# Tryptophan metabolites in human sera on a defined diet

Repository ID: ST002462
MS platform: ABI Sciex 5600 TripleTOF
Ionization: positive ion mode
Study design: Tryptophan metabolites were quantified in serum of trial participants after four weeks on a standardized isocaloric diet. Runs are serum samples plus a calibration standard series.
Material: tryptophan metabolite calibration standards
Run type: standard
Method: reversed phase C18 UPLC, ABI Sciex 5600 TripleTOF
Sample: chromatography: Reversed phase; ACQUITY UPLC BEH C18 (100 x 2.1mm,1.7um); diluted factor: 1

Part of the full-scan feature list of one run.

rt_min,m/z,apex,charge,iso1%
2.65,217.131,5.0e2,-,-
3.07,391.334,5.2e2,1,33
3.11,217.130,5.8e2,1,25
3.11,55.012,3.1e2,-,-
3.11,195.142,2.6e2,-,-
3.15,126.977,5.8e2,-,-
3.18,107.960,2.7e2,-,-
3.22,171.016,3.9e2,-,-
3.61,163.958,3.6e2,-,-
3.76,353.361,6.0e2,-,-
3.76,261.165,5.9e2,-,-
3.76,239.176,3.6e2,-,-
3.76,193.144,2.5e2,-,-
3.91,196.908,2.7e2,-,-
4.03,114.102,3.5e2,-,-
4.07,391.333,3.0e2,-,-
4.18,55.938,6.6e2,-,-
4.22,186.078,1.2e3,-,-
4.22,162.015,6.0e2,-,-
4.22,118.097,6.0e2,-,-
4.22,122.109,4.4e2,-,-
4.22,129.984,4.3e2,-,-
4.22,261.178,3.6e2,-,-
4.22,173.098,3.5e2,-,-
4.22,138.993,3.4e2,-,-
4.22,209.965,3.1e2,-,-
4.22,465.501,2.7e2,-,-
4.22,193.143,2.6e2,-,-
4.22,148.950,2.6e2,-,-
4.26,130.979,3.8e3,1,11
4.26,353.362,6.1e2,-,-
4.26,127.053,3.5e2,-,-
4.26,55.011,2.9e2,-,-
4.30,186.977,1.4e3,-,-
4.30,175.996,9.7e2,-,-
4.30,279.126,6.8e2,-,-
4.30,149.039,6.8e2,-,-
4.30,305.195,6.4e2,-,-
4.30,371.149,6.2e2,-,-
4.30,335.168,5.4e2,-,-
4.30,303.922,5.4e2,-,-
4.30,117.970,5.3e2,-,-
4.30,258.919,5.0e2,1,26
4.30,171.016,4.6e2,-,-
4.30,145.969,4.6e2,-,-
4.30,129.066,3.7e2,-,-
4.30,220.204,3.2e2,-,-
4.30,351.348,3.0e2,-,-
4.30,126.068,2.9e2,-,-
4.30,132.080,2.8e2,-,-
4.30,138.001,2.7e2,-,-
4.30,195.971,2.6e2,-,-
4.30,116.985,2.6e2,-,-
4.30,130.100,2.6e2,-,-
4.30,260.969,2.6e2,-,-
4.30,103.966,2.6e2,-,-
4.30,256.922,2.6e2,-,-
4.30,143.130,2.6e2,-,-
4.30,245.914,2.5e2,-,-
4.30,108.089,2.5e2,-,-
4.30,234.119,2.5e2,-,-
4.30,84.051,2.5e2,-,-
4.30,115.951,2.5e2,-,-
4.45,262.889,3.5e2,-,-
4.45,135.959,2.8e2,-,-
4.79,69.999,3.8e2,-,-
4.79,84.004,2.5e2,-,-
4.91,171.117,3.7e2,-,-
5.22,195.103,4.1e3,1,22
5.22,194.097,6.8e2,-,-
5.22,167.104,5.7e2,-,-
5.22,215.150,3.7e2,-,-
5.22,149.092,3.4e2,-,-
5.22,177.090,3.3e2,-,-
5.37,371.150,3.1e2,-,-
5.79,55.012,3.5e2,-,-
5.91,217.887,3.4e2,-,-
5.91,258.919,3.4e2,-,-
5.94,53.017,3.7e2,-,-
5.98,241.282,5.2e2,-,-
5.98,371.152,3.1e2,-,-
6.02,84.003,3.4e2,-,-
6.02,111.972,2.6e2,-,-
6.02,61.044,2.6e2,-,-
6.06,236.967,6.8e2,-,-
6.06,335.168,5.6e2,-,-
6.06,125.977,5.0e2,-,-
6.06,241.914,3.8e2,-,-
6.06,126.068,3.3e2,-,-
6.06,341.140,3.2e2,-,-
6.06,193.105,3.1e2,-,-
6.06,212.906,3.1e2,-,-
6.06,118.949,2.9e2,-,-
6.06,214.922,2.9e2,-,-
6.06,129.065,2.7e2,-,-
6.06,220.138,2.6e2,-,-
6.17,186.242,9.0e2,1,19
6.25,218.049,7.0e2,-,-
6.25,190.955,5.5e2,-,-
6.25,153.107,3.0e2,-,-
6.29,96.969,5.8e3,-,-
6.29,158.978,4.4e3,-,-
6.29,112.966,3.2e3,-,-
6.29,128.964,9.8e2,1,15
6.29,352.357,9.0e2,-,-
6.29,335.170,5.1e2,-,-
6.29,69.999,4.7e2,-,-
6.29,205.110,4.5e2,-,-
6.29,84.004,3.6e2,-,-
6.29,142.980,3.5e2,-,-
6.29,313.183,3.2e2,-,-
6.29,279.128,3.1e2,-,-
6.33,171.120,9.0e2,-,-
6.33,391.333,7.8e2,-,-
6.33,353.361,7.0e2,-,-
6.33,300.184,6.4e2,-,-
6.33,341.138,6.1e2,-,-
6.33,117.970,5.3e2,-,-
6.33,173.098,4.9e2,-,-
6.33,138.994,4.7e2,-,-
6.33,303.923,4.6e2,-,-
6.33,225.285,4.2e2,-,-
6.33,167.125,4.1e2,-,-
6.33,90.954,3.9e2,-,-
6.33,90.515,3.8e2,-,-
6.33,392.338,3.7e2,-,-
6.33,121.040,3.3e2,-,-
6.33,327.120,3.3e2,-,-
6.33,149.075,3.2e2,-,-
6.33,103.965,3.1e2,-,-
6.33,110.018,2.9e2,-,-
6.33,91.062,2.9e2,-,-
6.33,131.965,2.9e2,-,-
6.33,144.117,2.9e2,-,-
6.33,105.946,2.7e2,-,-
6.33,143.950,2.5e2,-,-
6.33,184.905,2.5e2,-,-
6.33,138.071,2.5e2,-,-
6.48,239.118,8.7e2,1,13
6.48,236.196,5.6e2,-,-
6.48,217.131,5.2e2,-,-
6.48,69.999,4.5e2,-,-
6.48,358.249,4.1e2,-,-
6.48,371.150,2.8e2,-,-
6.48,187.079,2.6e2,-,-
6.71,262.891,3.8e2,-,-
6.75,109.111,7.1e2,-,-
6.79,97.972,1.2e3,-,-
6.79,236.967,6.5e2,-,-
6.79,391.336,5.3e2,-,-
6.79,123.066,5.1e2,-,-
6.79,84.966,4.7e2,-,-
6.79,275.922,3.1e2,-,-
6.79,101.949,3.0e2,-,-
6.79,187.981,2.9e2,-,-
6.79,341.139,2.8e2,-,-
6.79,358.244,2.8e2,-,-
6.79,184.905,2.6e2,-,-
6.98,84.004,2.9e2,-,-
7.02,273.200,1.3e3,1,22
7.02,186.079,8.9e2,-,-
7.02,300.182,5.6e2,-,-
7.02,94.974,4.5e2,-,-
7.02,199.117,4.2e2,-,-
7.02,229.167,3.5e2,-,-
7.02,225.985,3.4e2,-,-
7.02,155.099,3.2e2,-,-
7.02,167.935,2.9e2,-,-
7.02,243.913,2.8e2,-,-
7.02,129.982,2.7e2,-,-
7.02,251.216,2.6e2,-,-
7.02,279.129,2.6e2,-,-
7.02,144.997,2.5e2,-,-
7.02,139.125,2.5e2,-,-
7.06,149.060,1.3e3,-,-
7.06,195.934,9.7e2,-,-
7.21,181.118,4.7e2,-,-
7.32,185.136,1.5e3,-,-
7.32,352.358,7.9e2,-,-
7.32,141.973,7.9e2,-,-
7.32,100.965,7.3e2,-,-
7.32,172.996,5.4e2,1,17
7.32,117.970,4.9e2,-,-
7.32,371.148,4.8e2,-,-
7.32,205.112,4.2e2,-,-
7.32,171.015,3.8e2,-,-
7.32,413.318,3.7e2,-,-
7.32,241.280,3.5e2,-,-
7.32,236.196,3.3e2,-,-
7.32,234.010,3.3e2,-,-
7.32,124.098,3.2e2,-,-
7.32,279.195,3.1e2,-,-
7.32,313.181,2.9e2,-,-
7.32,209.140,2.8e2,-,-
7.32,215.152,2.7e2,-,-
7.32,111.973,2.6e2,-,-
7.32,193.144,2.6e2,-,-
7.32,188.078,2.6e2,-,-
7.32,371.365,2.5e2,-,-
7.36,148.091,4.5e2,-,-
